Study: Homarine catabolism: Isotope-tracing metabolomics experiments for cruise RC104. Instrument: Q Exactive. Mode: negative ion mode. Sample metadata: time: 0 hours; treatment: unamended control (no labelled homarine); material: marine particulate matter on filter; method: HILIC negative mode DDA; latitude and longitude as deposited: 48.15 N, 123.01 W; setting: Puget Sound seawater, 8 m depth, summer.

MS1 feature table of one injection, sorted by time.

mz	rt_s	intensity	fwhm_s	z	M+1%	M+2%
297.3982	1079	1.2e4	13	-	-	-
230.9542	1079	1.2e4	22	-	-	-
121.0282	1081	3.2e4	12	-	-	-
306.8996	1081	1.2e4	17	-	-	-
255.9227	1082	1.2e4	26	-	-	-
326.8748	1083	1.3e4	10	-	-	-
290.9222	1083	1.2e4	13	-	-	-
121.0282	1085	4.1e4	19	-	-	-
211.9115	1085	3.8e4	10	-	-	-
316.8938	1085	1.3e4	17	-	-	-
157.0103	1086	1.3e4	14	-	-	-
243.0997	1086	1.1e4	10	-	-	-
244.9250	1087	1.5e4	23	-	-	-
304.8864	1087	1.5e4	25	-	-	-
250.9627	1087	1.2e4	15	-	-	-
142.0399	1088	2.8e4	8	-	-	-
179.0565	1088	2.2e4	24	-	-	-
185.0825	1088	1.8e4	8	-	-	-
176.0821	1088	1.7e4	10	-	-	-
84.0271	1088	1.7e4	57	-	-	-
177.0408	1088	1.2e4	17	-	-	-
193.0722	1088	1.2e4	7	-	-	-
119.0238	1090	3.4e4	7	-	-	-
94.0285	1090	2.9e4	68	-	-	-
61.0139	1090	1.7e4	17	-	-	-
171.1381	1090	1.6e4	138	-	-	-
227.0573	1090	1.5e4	39	-	-	-
242.4233	1090	1.5e4	13	-	-	-
187.0617	1091	3.7e4	51	-	-	-
92.0322	1091	1.9e4	15	-	-	-
212.8760	1091	1.6e4	11	-	-	-
174.0776	1091	1.5e4	33	-	-	-
231.9678	1091	1.3e4	14	-	-	-
90.0084	1092	5.3e4	9	-	-	-
89.0132	1092	3.2e4	11	-	-	-
212.0182	1092	3.2e4	35	-	-	-
184.0620	1092	2.7e4	20	-	-	-
107.0367	1092	2.2e4	10	-	-	-
191.0565	1092	2.1e4	5	-	-	-
262.9117	1092	1.6e4	37	-	-	-
141.0294	1092	1.6e4	9	-	-	-
176.0457	1092	1.5e4	13	-	-	-
220.9159	1092	1.5e4	17	-	-	-
117.0445	1092	1.5e4	41	-	-	-
158.0714	1092	1.4e4	16	-	-	-
210.0777	1092	1.3e4	11	-	-	-
123.0303	1092	1.2e4	9	-	-	-
211.0664	1092	1.2e4	15	-	-	-
212.0262	1094	1.5e4	8	-	-	-
99.0551	1094	1.3e4	10	-	-	-
61.0027	1094	1.2e4	47	-	-	-
221.1539	1094	1.2e4	5	-	-	-
61.0166	1095	7.1e4	6	-	-	-
211.2788	1095	5.2e4	20	-	-	-
228.0694	1095	1.6e4	32	-	-	-
134.9849	1095	1.3e4	47	-	-	-
314.8809	1096	1.6e4	45	-	-	-
61.0030	1096	1.2e4	37	-	-	-
217.0724	1096	1.2e4	17	-	-	-
296.8974	1097	2.1e4	17	-	-	-
264.4118	1097	2.0e4	32	-	-	-
290.9219	1097	1.5e4	30	-	-	-
121.0031	1097	1.2e4	10	-	-	-
212.8742	1098	5.0e4	28	-	-	-
133.0314	1098	2.9e4	75	-	-	-
105.9346	1098	1.9e4	54	-	-	-
165.0184	1098	1.5e4	12	-	-	-
251.9205	1098	1.3e4	27	-	-	-
245.9135	1100	2.0e4	82	-	-	-
235.1209	1100	1.8e4	19	-	-	-
184.0065	1100	1.6e4	42	-	-	-
200.9530	1101	1.6e4	96	-	-	-
225.0887	1101	1.6e4	11	-	-	-
102.9874	1102	1.5e4	9	-	-	-
230.9541	1102	1.3e4	33	-	-	-
187.9299	1102	1.2e4	29	-	-	-
275.8909	1102	1.2e4	15	-	-	-
61.1150	1104	8.3e4	15	-	-	-
166.0534	1104	3.7e4	151	-	-	-
264.9103	1104	1.6e4	10	-	-	-
203.9282	1104	1.5e4	20	-	-	-
230.1042	1104	1.3e4	11	-	-	-
302.0256	1105	2.1e4	33	-	-	-
116.9582	1105	2.0e4	28	-	-	-
232.9238	1105	1.5e4	21	-	-	-
132.0191	1106	1.7e4	47	-	-	-
176.0820	1106	1.5e4	11	-	-	-
94.0398	1106	1.5e4	15	-	-	-
256.8902	1106	1.2e4	18	-	-	-
141.0294	1106	1.1e4	19	-	-	-
304.8863	1106	1.1e4	13	-	-	-
121.0282	1107	3.5e4	24	-	-	-
134.9595	1107	2.5e4	22	-	-	-
254.9126	1107	2.0e4	29	-	-	-
322.9180	1107	1.7e4	29	-	-	-
61.0255	1107	1.4e4	14	-	-	-
194.9692	1107	1.1e4	9	-	-	-
210.0589	1108	4.5e4	113	-	-	-
93.0445	1108	1.2e4	24	-	-	-
61.0168	1110	7.5e4	11	-	-	-
146.0349	1110	3.2e4	19	-	-	-
250.9220	1110	2.0e4	35	-	-	-
256.2360	1110	1.8e4	108	-	-	-
162.0775	1110	1.6e4	25	-	-	-
143.0351	1110	1.4e4	11	-	-	-
228.0883	1110	1.3e4	12	-	-	-
199.9376	1110	1.2e4	37	-	-	-
61.0171	1111	7.8e4	7	-	-	-
84.0190	1111	2.9e4	15	-	-	-
165.0772	1111	2.7e4	8	-	-	-
174.0663	1111	2.5e4	18	-	-	-
212.2383	1111	2.4e4	12	-	-	-
200.0934	1111	1.8e4	44	-	-	-
165.0403	1111	1.5e4	23	-	-	-
142.0399	1111	1.5e4	23	-	-	-
122.0711	1111	1.2e4	9	-	-	-
99.9245	1111	1.1e4	13	-	-	-
293.1759	1112	1.2e4	12	-	-	-
198.9554	1114	4.2e4	386	-	-	-
214.9330	1114	3.2e4	271	-	-	-
273.9249	1115	1.6e4	38	-	-	-
264.4120	1115	1.5e4	11	-	-	-
275.9076	1115	1.3e4	16	-	-	-
267.9023	1116	1.5e4	22	-	-	-
228.9330	1116	1.1e4	12	-	-	-
262.4136	1117	2.3e4	10	-	-	-
253.9023	1117	2.0e4	74	-	-	-
158.9553	1117	1.2e4	44	-	-	-
61.0359	1120	3.2e4	7	-	-	-
228.0694	1120	1.7e4	42	-	-	-
122.9663	1120	1.2e4	17	-	-	-
61.0018	1121	1.8e4	22	-	-	-
152.0342	1121	1.6e4	7	-	-	-
340.9161	1121	1.6e4	48	-	-	-
274.9445	1121	1.6e4	43	-	-	-
61.0160	1123	3.7e4	6	-	-	-
264.9105	1124	1.9e4	8	-	-	-
212.1232	1124	1.6e4	64	-	-	-
123.6992	1124	1.2e4	42	-	-	-
76.0027	1126	2.6e4	9	-	-	-
135.0188	1126	2.1e4	15	-	-	-
141.0294	1126	1.6e4	9	-	-	-
103.9976	1126	1.1e4	47	-	-	-
123.6747	1126	1.1e4	12	-	-	-
356.8938	1127	1.9e4	42	-	-	-
249.9116	1127	1.6e4	17	-	-	-
212.1105	1127	1.4e4	25	-	-	-
180.0770	1127	1.4e4	17	-	-	-
111.0187	1128	6.9e4	10	-	-	-
66.0085	1128	5.8e4	8	-	-	-
116.0241	1128	4.6e4	9	-	-	-
127.0501	1128	3.9e4	10	-	-	-
108.0554	1128	3.8e4	12	-	-	-
84.0190	1128	3.2e4	12	-	-	-
107.0367	1128	2.6e4	6	-	-	-
135.0665	1128	2.5e4	12	-	-	-
206.1622	1128	1.7e4	31	-	-	-
177.0407	1128	1.6e4	15	-	-	-
176.0456	1128	1.5e4	9	-	-	-
176.0821	1128	1.3e4	13	-	-	-
61.1150	1129	8.2e4	18	-	-	-
138.0297	1129	3.5e4	9	-	-	-
76.9867	1129	3.3e4	8	-	-	-
61.9918	1129	1.3e4	23	-	-	-
117.0445	1129	1.2e4	17	-	-	-
211.2789	1130	4.0e4	9	-	-	-
245.9134	1130	2.0e4	25	-	-	-
166.9514	1130	1.7e4	21	-	-	-
61.0260	1130	1.4e4	16	-	-	-
222.9142	1132	1.4e4	39	-	-	-
168.0768	1132	1.3e4	8	-	-	-
254.9225	1132	1.2e4	13	-	-	-
122.9664	1132	1.2e4	9	-	-	-
220.9159	1133	1.7e4	32	-	-	-
61.0168	1135	7.1e4	8	-	-	-
61.9980	1135	2.9e4	29	-	-	-
304.8861	1135	1.4e4	37	-	-	-
203.9283	1135	1.3e4	12	-	-	-
157.0107	1136	1.8e4	47	-	-	-
154.0863	1136	1.6e4	12	-	-	-
284.2675	1136	1.4e4	24	-	-	-
283.8797	1136	1.3e4	13	-	-	-
322.9181	1136	1.2e4	18	-	-	-
141.0003	1137	6.8e4	34	-	-	-
271.9006	1137	2.2e4	16	-	-	-
156.9384	1137	1.7e4	76	-	-	-
107.0366	1137	1.4e4	8	-	-	-
258.9439	1139	2.4e4	63	-	-	-
61.0020	1139	2.1e4	22	-	-	-
273.9248	1139	1.3e4	27	-	-	-
61.1149	1140	8.4e4	8	-	-	-
61.0165	1140	8.1e4	9	-	-	-
61.0364	1140	2.2e4	12	-	-	-
211.7863	1140	1.3e4	25	-	-	-
270.0655	1141	1.9e4	84	-	-	-
235.1209	1141	1.3e4	31	-	-	-
237.1240	1141	1.3e4	21	-	-	-
75.0074	1142	6.1e4	51	-	-	-
161.0459	1142	4.7e4	17	-	-	-
94.0033	1142	4.4e4	6	-	-	-
